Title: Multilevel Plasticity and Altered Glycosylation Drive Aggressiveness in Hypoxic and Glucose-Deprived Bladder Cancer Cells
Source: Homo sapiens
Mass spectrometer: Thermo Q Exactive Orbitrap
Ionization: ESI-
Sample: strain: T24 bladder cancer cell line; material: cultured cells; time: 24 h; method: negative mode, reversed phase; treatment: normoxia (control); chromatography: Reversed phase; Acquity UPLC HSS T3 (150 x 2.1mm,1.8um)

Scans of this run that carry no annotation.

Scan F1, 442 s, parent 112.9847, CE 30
strong (>30%): 68.9945
weak (<5%): 112.9846

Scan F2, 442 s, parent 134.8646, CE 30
strong (>30%): 134.8647
weak (<5%): 54.0162 61.9505 62.9352

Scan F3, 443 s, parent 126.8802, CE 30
strong (>30%): 126.8804
medium (5-30%): 58.0134 65.9024

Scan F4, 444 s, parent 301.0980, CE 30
strong (>30%): 171.1388 271.0868 301.0984
medium (5-30%): 99.9354 118.9655 126.8805 146.9604 164.9525 273.1031 283.1184

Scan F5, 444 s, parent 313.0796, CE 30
strong (>30%): 91.0210
medium (5-30%): 74.9896
weak (<5%): 61.9872 93.0004 164.9260 164.9566 165.0068

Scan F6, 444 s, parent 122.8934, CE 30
strong (>30%): 60.1082 64.5319 101.3187 122.8931

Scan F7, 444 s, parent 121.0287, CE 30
strong (>30%): 121.0287
medium (5-30%): 61.9871 93.0336
weak (<5%): 66.9670 117.8584

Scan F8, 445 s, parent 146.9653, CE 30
strong (>30%): 61.9872
medium (5-30%): 87.9243 102.9479
weak (<5%): 118.9654

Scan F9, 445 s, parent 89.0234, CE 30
strong (>30%): 89.0234
weak (<5%): 51.2221 60.2706 63.6823 71.7879 73.0890 84.4264 85.6801

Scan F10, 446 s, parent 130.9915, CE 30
strong (>30%): 61.9872

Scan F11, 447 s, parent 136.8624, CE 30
strong (>30%): 92.9191 136.8621
medium (5-30%): 93.0337
weak (<5%): 71.8830 87.9242 90.9455 96.1129 102.9367 108.0204

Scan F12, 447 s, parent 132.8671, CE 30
strong (>30%): 68.9945 132.8671
medium (5-30%): 112.9846
weak (<5%): 61.9871 63.9914 92.0579 119.9192
